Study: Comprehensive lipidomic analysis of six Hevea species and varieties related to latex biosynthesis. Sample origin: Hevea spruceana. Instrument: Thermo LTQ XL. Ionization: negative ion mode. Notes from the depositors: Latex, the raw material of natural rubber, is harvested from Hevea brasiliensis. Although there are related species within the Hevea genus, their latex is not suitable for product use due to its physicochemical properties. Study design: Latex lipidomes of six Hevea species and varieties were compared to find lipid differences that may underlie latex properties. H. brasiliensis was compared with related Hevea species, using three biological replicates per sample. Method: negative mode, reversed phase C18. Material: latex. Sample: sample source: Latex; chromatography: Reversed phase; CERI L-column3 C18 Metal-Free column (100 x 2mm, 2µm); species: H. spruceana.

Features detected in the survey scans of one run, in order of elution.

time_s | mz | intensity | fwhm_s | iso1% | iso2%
1661 | 807.2 | 4.6e3 | 76 | - | -
1674 | 1322.0 | 1.2e4 | 16 | 89 | -
1674 | 485.3 | 1.1e4 | 101 | - | -
1678 | 233.1 | 5.8e3 | 54 | - | -
1682 | 1518.1 | 3.4e3 | 25 | - | -
1690 | 789.2 | 3.3e4 | 289 | - | -
1690 | 1140.3 | 2.5e3 | 45 | - | -
1694 | 926.2 | 4.4e3 | 108 | - | -
1694 | 944.2 | 3.3e3 | 141 | - | -
1694 | 481.0 | 2.9e3 | 25 | - | -
1698 | 1002.3 | 6.3e3 | 102 | 54 | -
1703 | 593.2 | 1.4e4 | 203 | - | -
1707 | 805.2 | 1.8e4 | 354 | - | -
1707 | 501.1 | 1.1e4 | 105 | - | -
1711 | 792.2 | 2.3e3 | 29 | - | -
1715 | 713.2 | 2.9e4 | 532 | - | -
1719 | 261.9 | 3.7e3 | 119 | - | -
1723 | 531.0 | 3.3e3 | 202 | - | -
1723 | 226.9 | 2.8e3 | 79 | - | -
1723 | 1122.3 | 2.7e3 | 187 | - | -
1736 | 881.2 | 2.1e4 | 260 | - | -
1736 | 305.1 | 1.9e3 | 25 | - | -
1740 | 790.2 | 2.0e4 | 461 | 28 | -
1740 | 806.2 | 1.0e4 | 296 | - | -
1740 | 517.1 | 4.5e3 | 334 | - | -
1748 | 1001.3 | 1.1e4 | 187 | 74 | -
1748 | 925.2 | 7.5e3 | 216 | - | -
1748 | 715.2 | 4.7e3 | 160 | - | -
1748 | 711.2 | 2.9e3 | 37 | - | -
1748 | 927.2 | 2.1e3 | 21 | - | -
1752 | 713.2 | 3.3e4 | 123 | - | -
1752 | 1077.3 | 7.2e3 | 251 | - | -
1752 | 981.1 | 1.9e3 | 66 | - | -
1757 | 1064.3 | 2.7e3 | 75 | - | -
1773 | 714.2 | 1.7e4 | 199 | - | -
1773 | 250.1 | 3.8e3 | 70 | - | -
1777 | 485.3 | 1.3e4 | 99 | - | -
1777 | 594.2 | 6.5e3 | 281 | - | -
1789 | 486.3 | 4.6e3 | 311 | - | -
1789 | 219.9 | 3.4e3 | 152 | - | -
1794 | 233.2 | 6.6e3 | 112 | - | -
1794 | 883.2 | 5.2e3 | 124 | - | -
1794 | 263.9 | 3.1e3 | 150 | - | -
1794 | 503.1 | 2.8e3 | 128 | - | -
1798 | 249.1 | 1.7e4 | 216 | - | -
1798 | 593.2 | 1.6e4 | 139 | - | -
1798 | 501.1 | 1.0e4 | 127 | - | -
1798 | 1003.3 | 3.1e3 | 66 | - | -
1802 | 685.2 | 5.8e3 | 230 | - | -
1802 | 792.2 | 3.0e3 | 62 | - | -
1802 | 305.1 | 2.3e3 | 25 | - | -
1802 | 945.2 | 2.2e3 | 29 | - | -
1802 | 1065.3 | 2.0e3 | 25 | - | -
1806 | 1078.3 | 5.3e3 | 114 | - | -
1810 | 882.2 | 1.2e4 | 260 | - | -
1810 | 1093.3 | 2.8e3 | 95 | - | -
1814 | 425.1 | 6.0e3 | 75 | - | -
1814 | 581.0 | 2.7e3 | 58 | - | -
1814 | 250.2 | 2.5e3 | 46 | - | -
1819 | 226.9 | 3.4e3 | 46 | - | -
1823 | 926.2 | 3.9e3 | 79 | - | -
1827 | 807.2 | 2.8e3 | 128 | - | -
1835 | 295.0 | 2.1e3 | 29 | - | -
1839 | 714.2 | 1.2e4 | 30 | - | -
1842 | 637.1 | 7.1e3 | 123 | 43 | -
1856 | 501.1 | 1.2e4 | 20 | 38 | -
1866 | 501.1 | 1.0e4 | 14 | - | -
1870 | 593.2 | 1.3e4 | 25 | - | -
1870 | 316.9 | 7.5e3 | 39 | - | -
1870 | 306.9 | 2.5e3 | 19 | - | -
1876 | 1146.0 | 2.3e3 | 24 | - | -
1876 | 233.2 | 5.9e3 | 76 | - | -
1879 | 880.4 | 2.0e3 | 19 | - | -
1880 | 501.1 | 1.1e4 | 30 | - | -
1881 | 384.9 | 4.2e3 | 24 | - | -
1881 | 238.9 | 2.8e3 | 6 | - | -
1881 | 333.9 | 2.4e3 | 21 | - | -
1893 | 642.1 | 2.8e3 | 10 | - | -
1898 | 543.1 | 4.5e3 | 94 | - | -
1898 | 637.2 | 2.6e3 | 10 | - | -
1900 | 233.2 | 6.0e3 | 34 | - | -
1902 | 316.9 | 3.5e3 | 11 | - | -
1904 | 249.1 | 1.5e4 | 59 | 20 | -
1908 | 1146.0 | 2.5e3 | 41 | - | -
1908 | 1163.1 | 2.2e3 | 9 | - | -
1911 | 1262.7 | 2.1e3 | 75 | - | -
1915 | 641.1 | 8.3e3 | 36 | - | -
1915 | 249.1 | 1.3e4 | 11 | - | -
1918 | 1122.3 | 3.3e3 | 59 | - | -
1920 | 250.2 | 3.4e3 | 20 | - | -
1924 | 1106.1 | 3.5e3 | 77 | - | -
1927 | 249.1 | 1.5e4 | 21 | - | -
1928 | 1190.6 | 2.5e3 | 6 | - | -
1934 | 1262.6 | 2.4e3 | 5 | - | -
1936 | 233.2 | 6.3e3 | 13 | - | -
1940 | 543.1 | 6.2e3 | 29 | - | -
1941 | 642.1 | 4.0e3 | 35 | - | -
1945 | 233.2 | 6.6e3 | 22 | - | -
1946 | 1262.7 | 2.6e3 | 15 | - | -
1951 | 543.1 | 6.6e3 | 53 | - | -
1954 | 250.2 | 2.9e3 | 19 | - | -
1959 | 880.4 | 1.9e3 | 10 | - | -
1963 | 304.9 | 3.5e3 | 32 | - | -
1963 | 1190.6 | 2.4e3 | 8 | - | -
1965 | 237.3 | 1.4e3 | 7 | - | -
1965 | 1146.0 | 2.7e3 | 30 | - | -
1969 | 249.1 | 1.3e4 | 26 | - | -
1969 | 233.2 | 7.1e3 | 14 | - | -
1970 | 501.1 | 2.0e3 | 7 | - | -
1970 | 1129.3 | 7.6e3 | 89 | - | -
1974 | 880.4 | 2.3e3 | 8 | - | -
1981 | 249.1 | 1.1e4 | 14 | - | -
1982 | 233.2 | 6.8e3 | 4 | - | -
1985 | 233.2 | 7.0e3 | 33 | - | -
1988 | 1262.7 | 2.5e3 | 7 | - | -
1990 | 641.1 | 1.0e4 | 144 | - | -
1990 | 1146.0 | 2.3e3 | 7 | - | -
1999 | 642.1 | 3.7e3 | 22 | - | -
2000 | 1262.6 | 1.8e3 | 5 | - | -
2003 | 880.4 | 1.9e3 | 10 | - | -
2005 | 543.1 | 6.5e3 | 19 | - | -
2006 | 1146.0 | 2.6e3 | 21 | - | -
2008 | 1262.7 | 2.7e3 | 5 | - | -
2018 | 501.3 | 1.9e3 | 4 | - | -
2020 | 1262.7 | 2.2e3 | 6 | - | -
2022 | 249.1 | 1.1e4 | 49 | - | -
2022 | 202.9 | 7.0e3 | 16 | - | -
2023 | 880.4 | 2.3e3 | 13 | - | -
2027 | 1163.0 | 1.9e3 | 9 | - | -
2028 | 202.9 | 5.5e3 | 6 | - | -
2032 | 880.4 | 2.2e3 | 18 | - | -
2036 | 1146.0 | 2.5e3 | 14 | - | -
2037 | 642.1 | 3.6e3 | 55 | - | -
2049 | 387.0 | 1.8e3 | 12 | - | -
2049 | 1190.6 | 1.8e3 | 10 | - | -
2050 | 233.2 | 7.6e3 | 35 | - | -
2055 | 233.2 | 4.8e3 | 3 | - | -
2055 | 1122.3 | 3.6e3 | 46 | - | -
2060 | 1262.7 | 2.8e3 | 14 | - | -
2060 | 250.2 | 1.9e3 | 7 | - | -
2071 | 543.1 | 6.2e3 | 67 | - | -
2071 | 1163.1 | 1.9e3 | 13 | - | -
2075 | 249.1 | 1.3e4 | 20 | 22 | -
2075 | 233.2 | 7.4e3 | 27 | - | -
2077 | 641.1 | 1.1e4 | 18 | - | -
2083 | 250.1 | 2.4e3 | 5 | - | -
